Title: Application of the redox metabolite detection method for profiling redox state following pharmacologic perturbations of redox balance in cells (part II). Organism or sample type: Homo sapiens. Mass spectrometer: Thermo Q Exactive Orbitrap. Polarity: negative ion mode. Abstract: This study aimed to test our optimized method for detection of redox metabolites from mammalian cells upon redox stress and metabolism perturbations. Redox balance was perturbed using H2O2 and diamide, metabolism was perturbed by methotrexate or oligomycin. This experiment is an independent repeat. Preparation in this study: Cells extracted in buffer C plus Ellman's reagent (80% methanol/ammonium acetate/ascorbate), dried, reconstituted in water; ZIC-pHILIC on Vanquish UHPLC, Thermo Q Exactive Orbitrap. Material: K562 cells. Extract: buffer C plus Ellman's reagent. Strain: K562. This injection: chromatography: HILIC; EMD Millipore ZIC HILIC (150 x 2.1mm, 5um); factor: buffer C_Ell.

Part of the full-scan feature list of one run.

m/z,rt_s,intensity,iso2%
166.055,409,1.1e6,-
116.072,415,1.7e7,-
129.019,415,6.8e6,-
151.026,418,4.9e6,-
147.030,418,1.2e6,-
94.981,426,1.4e6,-
333.019,428,3.0e6,1
289.029,428,1.1e6,4
121.030,433,1.3e6,-
114.056,435,3.0e7,-
151.061,444,3.3e6,-
383.123,445,1.8e6,4
348.964,445,1.7e6,13
180.067,446,2.5e7,-
173.009,446,3.0e6,-
261.062,446,2.8e6,-
142.999,446,1.7e6,-
202.049,446,1.2e6,-
105.019,450,7.0e6,1
149.046,452,1.3e6,-
128.035,457,1.2e6,-
142.999,463,1.1e6,-
347.026,464,1.1e6,3
128.035,465,1.2e6,-
367.106,472,3.3e6,2
165.020,474,7.0e6,-
89.024,474,3.9e6,-
147.030,474,3.0e6,-
121.030,474,2.7e6,-
71.014,474,1.9e6,-
190.036,474,1.6e6,-
179.056,474,1.5e6,-
113.024,474,1.4e6,-
128.035,474,1.1e6,-
94.981,476,1.5e6,-
323.080,478,1.8e6,3
136.033,478,1.6e6,-
327.057,479,5.0e6,3
287.052,480,3.0e6,2
167.021,487,9.2e6,1
335.050,487,1.5e6,-
355.053,489,3.2e6,3
331.054,489,2.5e6,2
359.049,489,1.2e6,3
353.090,492,1.3e6,-
163.025,493,2.9e7,1
103.004,493,6.9e6,1
245.043,493,1.9e6,3
485.020,493,1.6e6,6
135.030,496,4.3e7,1
181.072,496,1.4e7,1
279.053,496,3.1e6,-
106.996,496,2.6e6,-
325.095,496,2.1e6,3
307.048,496,1.8e6,-
219.176,496,1.4e6,-
656.974,498,2.8e6,20
184.961,498,1.4e6,8
316.991,500,1.0e8,9
197.987,500,7.8e7,5
153.997,500,1.1e7,5
634.992,500,9.4e6,19
185.969,500,2.9e6,8
229.959,500,2.0e6,8
96.970,500,1.6e6,-
320.998,500,1.6e6,8
270.946,503,2.5e6,100
98.967,504,1.8e6,-
338.973,504,1.7e6,8
115.004,506,1.9e6,-
189.004,506,1.7e6,-
142.999,508,1.1e7,2
217.048,508,3.8e6,31
117.019,508,2.3e6,-
210.983,508,2.3e6,-
180.991,508,1.6e6,-
145.014,511,1.4e8,1
173.009,511,1.2e7,1
208.986,511,7.5e6,-
111.009,511,4.3e6,-
161.009,511,1.1e6,-
129.019,513,1.3e7,-
96.970,513,8.9e6,-
190.036,513,3.9e6,-
98.967,513,3.3e6,-
87.009,513,2.6e6,-
229.997,513,2.4e6,-
85.030,513,2.3e6,-
112.988,513,2.2e6,-
290.088,513,1.7e6,-
92.928,513,1.6e6,-
326.065,513,1.3e6,29
275.054,513,1.2e6,38
229.000,513,1.2e6,-
215.033,515,1.8e8,34
99.009,515,8.5e6,-
118.051,515,3.7e6,-
117.019,515,2.7e6,-
308.099,516,3.5e6,-
226.997,517,1.0e8,34
226.013,517,3.3e6,-
128.035,517,2.1e6,-
245.007,517,1.1e6,-
118.051,519,6.0e6,-
367.106,519,4.1e6,3
71.014,519,2.7e6,-
101.024,519,1.7e6,-
366.110,519,1.2e6,-
292.073,522,5.9e6,31
242.080,522,4.2e6,2
318.096,526,7.7e6,2
154.062,526,7.5e6,-
197.022,526,1.6e6,-
256.096,527,2.0e6,-
88.040,528,1.9e7,-
130.062,528,1.5e7,-
171.007,528,9.8e6,-
387.166,528,4.5e6,2
141.980,528,1.1e6,-
310.126,529,5.5e6,2
130.051,530,1.8e7,1
195.051,530,1.4e7,1
128.035,530,2.3e6,-
310.115,531,1.7e6,-
165.041,532,2.6e7,-
121.030,532,3.4e6,-
353.090,532,2.7e6,3
101.024,532,2.6e6,-
89.024,534,7.2e6,-
87.009,536,3.8e6,-
99.009,536,2.5e6,-
119.035,536,1.6e6,-
139.985,538,4.9e7,9
129.019,538,1.0e7,-
295.043,538,3.6e6,8
206.031,538,2.4e6,-
142.999,538,1.7e6,-
161.046,538,1.6e6,-
353.054,540,1.1e6,-
71.014,541,5.6e6,-
113.025,541,5.1e6,-
179.056,541,4.6e6,-
143.035,541,1.4e6,-
147.030,543,8.9e6,1
346.056,543,4.8e6,2
168.043,543,4.6e6,-
128.035,543,2.9e6,-
348.107,543,2.6e6,2
472.064,543,2.5e6,14
99.009,543,2.0e6,-
119.035,543,1.6e6,-
331.072,544,5.4e7,4
272.089,544,3.9e6,-
191.020,545,1.3e7,-
325.126,545,3.5e6,3
383.047,545,1.2e6,-
319.079,546,1.1e6,4
165.020,547,1.0e7,-
662.104,547,1.0e7,5
121.030,547,3.8e6,-
189.004,547,1.6e6,-
111.009,547,1.6e6,-
108.013,547,1.6e6,-
209.031,547,1.5e6,-
540.054,548,5.8e6,4
145.062,549,9.3e7,-
195.051,549,2.9e7,2
127.051,549,7.0e6,-
367.053,551,7.6e6,3
371.084,551,4.4e6,6
787.122,551,1.4e6,-
124.007,553,1.0e8,4
838.141,553,2.0e6,-
379.070,553,1.8e6,-
365.037,553,1.4e6,-
116.007,553,1.2e6,-
87.009,556,1.0e7,-
456.087,556,4.3e6,11
175.085,556,1.3e6,-
300.040,558,4.3e7,4
131.046,558,9.5e6,-
499.052,558,1.7e6,21
322.022,558,1.7e6,2
175.042,558,1.3e6,-
115.004,560,7.3e7,-
175.018,560,2.1e7,-
175.017,560,1.8e7,-
175.032,560,1.4e7,-
175.014,560,7.9e6,-
174.017,560,7.7e6,-
249.022,560,4.6e6,-
175.052,560,3.7e6,-
175.012,560,3.4e6,-
175.089,560,3.2e6,-
271.004,560,1.3e6,-
113.036,560,1.3e6,-
175.025,562,3.0e9,1
351.058,562,1.0e8,-
358.047,562,2.1e6,-
175.037,564,3.9e6,-
